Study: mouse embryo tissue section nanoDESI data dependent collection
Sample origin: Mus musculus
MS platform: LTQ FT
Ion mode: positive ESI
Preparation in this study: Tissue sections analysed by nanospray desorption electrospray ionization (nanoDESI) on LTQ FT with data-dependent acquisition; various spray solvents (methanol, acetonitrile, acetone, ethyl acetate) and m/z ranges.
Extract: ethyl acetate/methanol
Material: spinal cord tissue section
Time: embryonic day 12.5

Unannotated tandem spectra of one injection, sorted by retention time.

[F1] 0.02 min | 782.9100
577.5150   414 / 598.5204   547 / 599.4775   3364 / 600.5701   932 / 721.5930   244 / 722.6602   2700 / 723.4739   9999 / 724.4481   2353

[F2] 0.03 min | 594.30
180.0706   745 / 361.1362   594 / 411.2563   1511 / 426.1691   542 / 451.4272   1023 / 462.2150   526 / 463.1184   776 / 481.0204   645 / 482.1893   1020 / 482.9732   452 /
495.7415   487 / 503.4246   703 / 507.4480   787 / 517.8224   489 / 519.2007   875 / 533.5212   964 / 534.5487   1748 / 535.2653   9999 / 536.3554   1564 / 548.3312   1126 /
549.4320   731 / 550.2028   4318 / 551.1737   2688 / 552.2041   1279 / 561.7598   693 / 563.4255   1271 / 575.4830   718 / 576.7175   819

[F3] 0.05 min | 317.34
126.9423   1211 / 139.9556   3383 / 151.1718   344 / 152.1467   438 / 152.9714   537 / 153.8836   1695 / 167.0347   1224 / 169.9547   9999 / 170.8636   576 / 176.0388   1416 /
180.0688   808 / 183.0834   549 / 186.2196   4765 / 196.0216   848 / 196.9097   744 / 202.1182   931 / 204.1232   2768 / 219.1490   1348 / 227.1606   659 / 229.0656   1560 /
234.9637   4355 / 248.9736   688 / 273.9171   5048 / 281.2844   519 / 285.3185   2280 / 286.3016   1067 / 298.2585   1117 / 300.2935   2095

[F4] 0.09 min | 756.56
551.5339   502 / 571.6423   349 / 572.4850   1106 / 573.4277   2593 / 696.3455   5493 / 697.3921   9999

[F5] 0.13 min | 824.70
641.2662   549 / 763.5585   460 / 764.4177   3044 / 765.3668   9999 / 766.3519   1518

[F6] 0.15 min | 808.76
603.5683   329 / 624.5231   620 / 625.5081   3762 / 626.4960   950 / 747.6993   474 / 748.7303   4116 / 749.5222   9999 / 750.5269   2446 / 764.4121   232

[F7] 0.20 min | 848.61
663.3485   472 / 664.3940   411 / 665.3620   947 / 787.4298   6835 / 788.5685   6562 / 789.4373   9999

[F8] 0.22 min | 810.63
604.5807   230 / 605.6156   312 / 625.4685   679 / 626.5425   2646 / 627.5103   3120 / 749.4871   2607 / 750.4679   9394 / 751.4420   9999

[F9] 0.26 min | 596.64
180.0009   457 / 206.9897   799 / 317.1194   2226 / 318.2151   3261 / 357.1950   630 / 379.7807   429 / 394.4153   476 / 413.8270   483 / 422.0842   586 / 423.5179   504 /
446.6506   547 / 447.8868   417 / 456.1884   390 / 466.4427   447 / 469.4788   444 / 471.0050   382 / 485.1167   619 / 498.7213   651 / 522.2817   630 / 527.6772   415 /
535.9974   3818 / 537.1086   2001 / 539.2386   423 / 552.2580   1272 / 553.2057   9999 / 554.3046   1647 / 565.2062   2309 / 579.0884   774

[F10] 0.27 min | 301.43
115.0420   276 / 136.1263   248 / 137.1248   379 / 140.1474   711 / 150.9759   852 / 154.1829   665 / 169.9799   362 / 171.1057   797 / 181.1296   433 / 188.1815   1091 /
211.1313   278 / 219.1172   1766 / 226.2712   395 / 239.2514   1018 / 241.1974   347 / 242.8091   588 / 245.0863   9999 / 246.0956   2198 / 254.9445   265 / 266.1546   519 /
269.1858   297 / 270.0909   298

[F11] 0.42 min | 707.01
301.1524   829 / 347.8509   724 / 367.0962   755 / 388.2263   617 / 427.3666   1214 / 441.1736   1815 / 505.4942   767 / 522.2729   818 / 523.2993   839 / 574.6132   775 /
575.6212   639 / 594.3932   724 / 627.7050   605 / 628.6497   1500 / 629.5230   1349 / 638.6205   697 / 644.3591   827 / 645.7793   1658 / 646.4307   9066 / 647.2422   9999 /
648.1823   1412 / 649.2331   615 / 671.7751   693 / 672.4467   3266 / 673.3910   3466 / 675.4787   1025 / 676.7731   638 / 688.2177   622

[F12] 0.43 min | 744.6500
560.7474   231 / 684.3197   2413 / 685.3253   9999 / 686.3696   1439

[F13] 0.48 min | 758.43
552.4952   281 / 573.6053   456 / 574.4698   1654 / 575.5328   388 / 697.5500   1620 / 698.4437   9999 / 699.4117   2761

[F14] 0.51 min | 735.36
302.0205   7118 / 320.2331   2170 / 456.5370   3547 / 466.4582   1887 / 471.3160   1731 / 478.4009   2403 / 479.7336   3278 / 480.4146   2058 / 543.3417   1826 / 552.4437   2944 /
578.6406   4892 / 585.0303   1753 / 604.6172   3200 / 610.5173   4226 / 611.4724   2020 / 622.0160   4348 / 636.0001   2702 / 657.6418   4350 / 660.2610   2236 / 666.8067   1723 /
672.2399   2685 / 675.3879   9979 / 676.4532   3261 / 691.6406   1994 / 692.6024   2639 / 699.3229   1721 / 703.3890   9999 / 716.9702   5615

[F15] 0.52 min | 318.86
112.9967   2015 / 151.1201   1315 / 165.0874   864 / 166.9507   3315 / 170.1563   1650 / 180.2236   1127 / 184.1427   4150 / 186.1623   1791 / 191.1779   5239 / 192.1857   2988 /
201.9017   6767 / 203.0967   1509 / 207.1301   9999 / 208.2564   4638 / 221.2075   793 / 230.0788   4370 / 236.2351   1393 / 239.2359   3711 / 240.2018   5117 / 246.0425   3869 /
261.2785   3271 / 271.9449   767 / 273.3348   2048 / 274.2498   1242 / 279.9798   1085 / 286.1193   3071 / 287.2331   9110 / 301.3724   1960

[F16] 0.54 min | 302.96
112.1204   472 / 112.9602   628 / 123.1558   439 / 133.1660   314 / 138.9941   322 / 140.1846   9999 / 148.1847   327 / 154.0627   1197 / 166.9687   558 / 168.1020   442 /
172.2009   1594 / 176.1213   1167 / 178.0788   449 / 185.9992   2057 / 186.9215   464 / 191.1244   7070 / 192.2015   764 / 197.1093   635 / 200.1458   1529 / 204.0234   1045 /
220.8300   3249 / 228.2376   1190 / 230.0745   1283 / 232.8211   282 / 234.9742   1182 / 242.8817   2937 / 245.1260   1317 / 246.1767   8354

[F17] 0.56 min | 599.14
298.8646   1695 / 301.1357   4426 / 306.9807   1916 / 319.0322   2614 / 320.3829   1866 / 322.1869   3747 / 375.1413   2241 / 389.2551   2313 / 403.9203   2159 / 441.5004   1704 /
443.1240   1952 / 443.9928   1902 / 453.4757   1781 / 466.8624   4170 / 517.0638   2566 / 523.6231   2436 / 536.8948   2683 / 538.7561   3032 / 539.4351   5209 / 552.3339   9999 /
553.4012   5122 / 556.5671   2785 / 563.3473   1969 / 567.5817   2173 / 569.4293   3003 / 577.2897   2502 / 580.4410   2054 / 581.4474   5087

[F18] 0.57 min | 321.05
150.0359   2361 / 151.1791   3794 / 165.1261   1132 / 165.9792   2854 / 166.9059   2336 / 173.0982   1711 / 178.2184   1138 / 180.0279   5366 / 181.1248   1137 / 186.1717   2406 /
192.1154   3520 / 202.0708   9999 / 204.0020   2378 / 208.0376   3535 / 210.2212   3869 / 223.1034   2265 / 230.2113   1429 / 232.1394   1006 / 235.0359   997 / 237.9617   1914 /
240.1894   2409 / 246.1565   4257 / 247.3066   975 / 260.9012   2071 / 261.8596   1094 / 263.1142   2066 / 277.2346   1186 / 284.2507   1700

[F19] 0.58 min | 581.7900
301.0904   9320 / 302.1581   9999 / 303.2491   8017 / 411.3074   281 / 439.1883   302 / 468.9476   217 / 491.2112   403 / 493.3435   254 / 523.2875   772 / 537.1318   1564 /
538.3300   435 / 548.1711   229 / 549.4470   403 / 564.7261   247

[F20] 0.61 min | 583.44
253.0353   938 / 301.2517   9999 / 303.2867   7875 / 305.3672   3657 / 315.9800   669 / 317.2477   2556 / 333.0627   942 / 367.2230   958 / 376.0939   1125 / 377.3980   715 /
389.9206   1296 / 423.6549   1706 / 451.1007   1809 / 463.7319   995 / 468.5409   946 / 484.3479   960 / 494.3844   1102 / 495.2279   813 / 499.7239   641 / 512.1348   872 /
523.1273   4472 / 528.0708   752 / 537.5853   1069 / 539.2660   3313 / 546.7994   1014 / 551.4269   2192 / 564.3402   887 / 565.3553   1064

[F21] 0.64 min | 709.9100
281.2116   2029 / 301.2814   2751 / 397.3908   2012 / 431.2071   9999 / 464.1269   2649 / 483.2628   1953 / 494.0411   2124 / 541.2532   6240 / 575.7240   2372 / 590.7877   3105 /
596.1919   2095 / 610.5795   2214 / 619.5412   3537 / 621.4640   2719 / 627.4092   1827 / 632.2664   2431 / 646.8379   2392 / 648.6023   2910 / 649.5332   9423 / 650.9845   6450 /
663.8370   2705 / 667.2579   2225 / 672.2505   2024 / 674.8350   1815 / 676.4927   9823 / 677.7856   3239 / 678.4787   2949 / 690.2074   3916

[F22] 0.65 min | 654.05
375.2055   4050 / 395.3608   3674 / 413.4319   2223 / 431.3695   4167 / 462.2690   3737 / 482.8774   3215 / 518.2599   2832 / 523.8348   2661 / 525.0680   9838 / 527.4275   4809 /
529.3401   4929 / 535.8107   9999 / 538.0396   2922 / 542.2579   3059 / 553.2880   4047 / 554.5775   3903 / 568.8102   3108 / 569.9333   2262 / 575.5032   4274 / 593.3400   4052 /
595.3884   4804 / 599.5515   2178 / 617.9423   3842 / 618.9515   2685 / 621.1377   3532 / 622.2700   4140 / 623.5565   2250 / 637.4806   4287

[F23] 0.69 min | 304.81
151.0984   1041 / 164.1242   2705 / 166.1281   806 / 168.9669   1479 / 178.0715   2455 / 186.2225   3332 / 190.1927   1316 / 192.0551   6586 / 203.0900   796 / 204.1449   2323 /
205.1952   6459 / 207.2540   9999 / 221.1427   1337 / 222.2160   2502 / 223.1106   4570 / 228.2318   3650 / 229.2536   3676 / 229.9964   4502 / 231.9898   2018 / 235.9039   1155 /
245.3071   1798 / 246.0361   1294 / 247.0664   4384 / 247.8387   1399 / 261.1369   1938 / 267.2310   2705 / 273.1855   1733 / 287.1265   1114

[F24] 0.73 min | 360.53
150.1706   1191 / 151.1846   2340 / 170.1335   2370 / 176.1739   1466 / 181.0533   2097 / 195.8030   3598 / 197.2236   2744 / 210.2068   1618 / 214.2389   4987 / 220.2708   1407 /
221.1292   1367 / 223.2021   4406 / 228.1554   1687 / 244.1550   4140 / 269.3214   6850 / 279.2028   4333 / 284.0848   1821 / 293.0015   3723 / 300.0857   4350 / 301.1041   5566 /
303.2882   2376 / 314.1034   1077 / 321.9779   983 / 323.3766   2741 / 324.2624   9999 / 329.2135   4074 / 330.1148   2261 / 342.2258   5522

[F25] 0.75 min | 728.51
449.0361   229 / 450.0302   221 / 523.4675   482 / 544.5934   263 / 545.4639   2361 / 546.4591   643 / 630.2255   205 / 668.3092   2077 / 669.3508   9999 / 670.4683   3564

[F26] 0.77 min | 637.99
278.2647   3488 / 282.9238   2418 / 286.3127   2823 / 309.2108   2763 / 311.2919   4179 / 341.2933   2844 / 359.0652   9310 / 363.1626   2479 / 369.0583   2731 / 377.9397   2723 /
398.2469   2660 / 406.2306   2686 / 441.2881   3572 / 446.0290   5047 / 447.4477   2669 / 528.4116   2668 / 538.9644   2593 / 549.2126   2530 / 561.4504   7365 / 576.3190   4274 /
577.3271   8748 / 578.4266   4432 / 585.6941   2713 / 591.3851   3202 / 601.5083   2999 / 604.7102   5494 / 605.8939   9999 / 621.8023   2773

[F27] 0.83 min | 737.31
320.0196   1578 / 447.4797   1290 / 463.0656   921 / 465.5591   682 / 480.4535   721 / 548.6648   909 / 552.9257   912 / 553.5653   685 / 568.4467   808 / 571.7333   941 /
574.4704   1305 / 591.7988   1102 / 595.9107   765 / 601.7900   962 / 604.8039   669 / 606.6857   1300 / 662.7666   1555 / 667.0390   710 / 677.2505   9999 / 678.5016   4572 /
686.4371   1140 / 693.4515   1391 / 694.3556   707 / 700.4937   914 / 704.7112   3254 / 705.5800   2942 / 718.8307   861 / 720.1042   936

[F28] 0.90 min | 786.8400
402.4404   233 / 509.3936   285 / 531.4727   295 / 544.4626   276 / 580.6176   201 / 600.2705   241 / 601.5801   646 / 602.4764   1554 / 603.4674   654 / 645.4169   1442 /
646.4655   1039 / 703.4170   224 / 725.4169   1191 / 726.4669   9999 / 727.4454   3318 / 728.3384   987 / 739.9221   242 / 742.5082   748 / 743.3499   4143 / 744.4609   1892

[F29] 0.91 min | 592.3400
238.2320   507 / 301.1072   327 / 334.8163   350 / 375.9010   338 / 438.4044   381 / 450.8753   377 / 459.3618   514 / 465.1819   381 / 470.4921   617 / 481.2285   1186 /
484.1703   377 / 508.7017   748 / 510.2585   349 / 519.6167   376 / 531.1483   746 / 532.2467   936 / 533.2524   2531 / 535.4900   443 / 546.2762   1433 / 549.1670   9999 /
550.2615   1996 / 555.3870   541 / 557.3304   352 / 559.2007   536 / 560.2441   798 / 561.5967   738 / 573.5496   850 / 576.8511   355

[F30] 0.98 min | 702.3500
309.0685   520 / 329.2702   570 / 333.1774   817 / 370.9719   510 / 415.4974   1435 / 427.4339   548 / 432.4309   1037 / 459.1772   629 / 463.4915   708 / 509.2666   1043 /
517.4868   2446 / 518.4867   1044 / 519.3718   2153 / 561.7386   943 / 576.1179   496 / 590.1276   909 / 630.7216   602 / 634.7053   1012 / 640.7267   1521 / 641.3629   9999 /
642.3399   9164 / 643.3735   8422 / 644.3340   1564 / 663.8873   787 / 668.7169   527 / 670.4089   1413 / 671.4195   891 / 684.3903   1210
